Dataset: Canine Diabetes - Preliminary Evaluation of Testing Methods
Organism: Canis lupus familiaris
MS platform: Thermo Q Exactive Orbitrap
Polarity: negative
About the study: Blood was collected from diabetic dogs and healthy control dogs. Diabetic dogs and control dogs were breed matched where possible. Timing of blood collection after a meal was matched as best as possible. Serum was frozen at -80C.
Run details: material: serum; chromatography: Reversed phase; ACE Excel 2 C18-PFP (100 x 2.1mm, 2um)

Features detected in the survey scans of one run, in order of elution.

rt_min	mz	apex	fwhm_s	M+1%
14.65	626.3218	6.8e4	6	-
14.65	203.9393	1.1e5	3	-
14.65	205.9371	9.4e4	3	-
14.65	143.0363	8.6e4	14	-
14.65	194.9736	7.6e4	1	-
14.65	191.0573	6.8e4	8	-
14.66	508.3354	1.9e5	4	29
14.66	704.3348	7.0e4	6	-
14.67	116.8967	9.7e4	2	-
14.69	171.0674	1.0e5	5	11
14.72	299.2591	1.1e5	3	23
14.73	116.9615	1.3e5	6	-
14.74	594.3776	1.2e5	4	37
14.74	99.9254	3.0e5	11	-
14.76	104.0251	9.0e4	3	-
14.76	90.0093	8.7e4	2	-
14.76	172.0629	6.7e4	11	-
14.82	239.0594	5.8e5	3	-
14.82	165.0407	1.3e5	4	-
14.82	240.0595	1.1e5	3	-
14.83	345.1857	7.6e4	2	31
14.85	155.8656	1.3e5	45	-
14.85	339.1995	1.7e5	21	-
14.86	98.9389	2.0e5	31	-
14.87	153.8685	2.0e5	48	-
14.87	167.8366	1.1e5	48	-
14.87	99.9254	2.9e5	3	-
14.89	636.3904	1.0e5	3	43
14.92	894.5477	1.0e5	86	-
14.92	99.9254	3.0e5	4	-
14.93	90.0093	7.6e4	3	-
14.95	99.9254	2.9e5	5	-
14.96	297.2430	7.0e4	2	17
14.97	212.9107	1.2e5	47	-
14.99	217.8537	2.6e5	140	-
14.99	197.8078	8.2e4	12	-
15.00	90.0093	9.0e4	2	-
15.01	876.5713	7.1e4	31	-
15.02	846.5281	6.9e4	20	57
15.03	90.0093	1.1e5	1	-
15.03	134.0724	7.2e4	3	-
15.05	214.8592	1.3e5	140	-
15.08	271.2277	1.6e5	3	19
15.08	297.2431	7.6e4	2	26
15.09	164.0465	7.0e4	13	-
15.11	875.5654	1.2e5	35	-
15.11	116.9617	1.5e5	28	-
15.13	99.9253	3.1e5	5	-
15.13	269.2119	7.4e4	2	-
15.14	538.1270	7.2e4	170	-
15.15	125.0358	7.0e4	13	-
15.15	90.0093	1.2e5	1	-
15.15	785.9996	8.7e4	2	45
15.16	686.0741	1.6e5	2	-
15.16	874.5622	2.2e5	35	-
15.19	148.0516	1.9e5	9	-
15.19	90.0093	1.4e5	2	-
15.19	147.0674	1.2e5	3	-
15.19	150.0671	1.1e5	9	-
15.20	99.9254	3.0e5	8	-
15.22	116.8968	1.1e5	2	-
15.22	159.0675	1.5e5	3	-
15.22	104.0251	1.3e5	3	-
15.22	898.4905	2.1e5	89	-
15.23	582.3773	1.1e5	5	35
15.24	116.8946	1.5e5	65	-
15.25	132.0566	2.7e5	9	-
15.25	171.0675	1.6e5	5	-
15.25	175.0624	1.1e5	4	-
15.25	121.0405	8.0e4	3	-
15.25	140.0466	6.8e4	2	-
15.28	116.9636	1.2e5	4	-
15.30	591.3898	2.0e5	17	38
15.31	99.9254	2.9e5	3	-
15.32	90.0093	1.3e5	2	-
15.34	509.1241	1.0e5	87	-
15.36	132.0566	2.4e5	2	-
15.36	148.0516	1.8e5	2	-
15.36	90.0093	1.5e5	2	-
15.36	159.0675	1.3e5	2	-
15.36	147.0674	1.0e5	2	-
15.36	175.0624	9.4e4	2	-
15.36	150.0672	9.3e4	2	-
15.36	172.0628	9.2e4	2	-
15.36	144.0565	7.5e4	2	-
15.36	184.0628	7.5e4	2	-
15.36	191.0572	7.0e4	2	-
15.36	186.0784	1.3e5	2	-
15.36	155.0363	6.8e4	2	-
15.38	99.9254	3.0e5	4	-
15.39	116.9633	1.3e5	3	-
15.39	882.6231	8.3e4	141	-
15.40	99.9253	3.1e5	1	-
15.40	816.5287	7.7e4	69	-
15.42	99.9253	2.9e5	2	-
15.42	90.0093	1.7e5	1	-
15.42	899.4935	1.3e5	86	-
15.44	112.9986	9.8e4	14	-
15.44	220.1467	8.6e4	3	-
15.45	99.9254	2.8e5	1	-
15.45	116.8954	1.5e5	8	-
15.46	99.9254	2.9e5	4	-
15.47	116.9638	1.1e5	3	-
15.48	121.0406	8.5e4	1	-
15.49	660.0509	2.6e5	3	30
15.49	738.0671	1.8e5	3	34
15.49	759.9790	1.6e5	3	48
15.50	624.0732	5.1e5	3	32
15.50	742.0103	4.3e5	3	46
15.50	687.0697	1.2e5	3	31
15.51	508.9710	6.8e4	2	-
15.53	92.0250	4.8e5	45	-
15.53	90.0093	2.9e5	1	-
15.53	104.0252	1.6e5	1	-
15.54	175.0624	1.0e5	1	-
15.54	896.5536	9.2e4	21	-
15.56	116.0255	5.6e5	3	-
15.56	122.0360	3.9e5	2	-
15.56	120.0566	3.7e5	6	9
15.56	157.0518	3.2e5	2	-
15.56	132.0567	3.1e5	2	10
15.56	117.0204	2.8e5	1	-
15.56	148.0516	2.2e5	1	-
15.56	171.0675	1.7e5	2	-
15.56	159.0675	1.6e5	2	-
15.56	186.0784	1.4e5	1	-
15.56	147.0675	1.4e5	1	-
15.56	155.0363	1.1e5	1	-
15.56	138.0671	1.1e5	4	-
15.56	158.0470	1.0e5	3	-
15.56	144.0566	9.4e4	1	-
15.56	120.0203	9.4e4	2	-
15.56	184.0628	9.4e4	1	-
15.56	182.0473	9.0e4	1	-
15.56	141.0206	8.8e4	1	-
15.56	119.0248	8.8e4	5	-
15.56	187.0624	7.8e4	1	-
15.56	121.0406	7.4e4	2	-
15.56	169.0519	6.9e4	1	-
15.56	198.0783	6.9e4	2	-
15.56	170.0471	6.8e4	1	-
15.56	162.0674	6.8e4	1	-
15.57	99.9254	2.9e5	4	-
15.58	924.5052	7.8e4	124	-
15.59	853.5792	3.4e5	135	-
15.60	112.9986	9.2e4	6	-
15.60	900.5774	8.0e4	24	-
15.60	117.0604	6.9e4	6	-
15.61	184.0628	9.2e4	1	-
15.61	155.0363	7.7e4	2	-
15.61	90.0093	1.7e5	1	-
15.62	116.7953	7.1e4	1	-
15.63	99.9254	3.0e5	3	-
15.66	99.9254	3.0e5	8	-
15.66	223.0279	7.0e4	3	-
15.67	581.1401	9.2e4	3	-
15.67	117.0602	7.5e4	2	-
15.67	313.0784	3.5e5	3	25
15.67	240.0596	1.2e5	3	-
15.67	833.6100	7.7e4	138	-
15.67	116.7953	7.3e4	2	-
15.70	116.9638	1.3e5	4	-
15.73	112.9987	8.0e4	7	-
15.74	395.2204	1.0e5	3	25
15.74	427.1582	7.2e4	2	32
15.76	92.0250	5.9e5	42	-
15.76	110.0359	3.5e5	6	6
15.76	90.0093	2.1e5	4	-
15.76	104.0252	1.9e5	4	-
15.76	107.0250	1.7e5	5	-
15.76	91.0297	1.6e5	16	-
15.76	95.0248	9.9e4	2	-
15.76	80.0249	8.8e4	2	-
15.76	82.0294	8.3e4	5	-
15.76	878.5914	6.9e4	116	-
15.77	191.0573	8.1e4	5	-
15.77	133.0520	2.3e5	6	-
15.77	171.0675	1.6e5	3	-
15.77	143.0364	1.5e5	5	-
15.77	149.0467	1.3e5	5	-
15.77	123.0564	1.2e5	8	-
15.77	186.0784	1.1e5	5	-
15.77	172.0629	1.0e5	5	-
15.77	134.0724	9.9e4	3	-
15.77	733.5501	9.9e4	30	-
15.77	155.0363	8.4e4	2	-
15.77	144.0566	7.5e4	5	-
15.77	164.0465	7.1e4	4	-
15.78	99.9253	2.8e5	1	-
15.79	142.0409	9.8e4	9	-
15.79	125.0358	8.1e4	10	-
15.79	198.0783	6.7e4	5	-
15.81	286.8409	8.0e4	79	-
15.84	155.0363	7.2e4	1	-
15.86	173.0828	6.9e4	4	-
15.87	99.9254	3.0e5	6	-
15.90	99.9254	3.0e5	3	-
15.93	353.1420	9.7e4	3	28
15.93	253.2170	8.2e4	3	-
15.93	401.1476	1.4e5	3	18
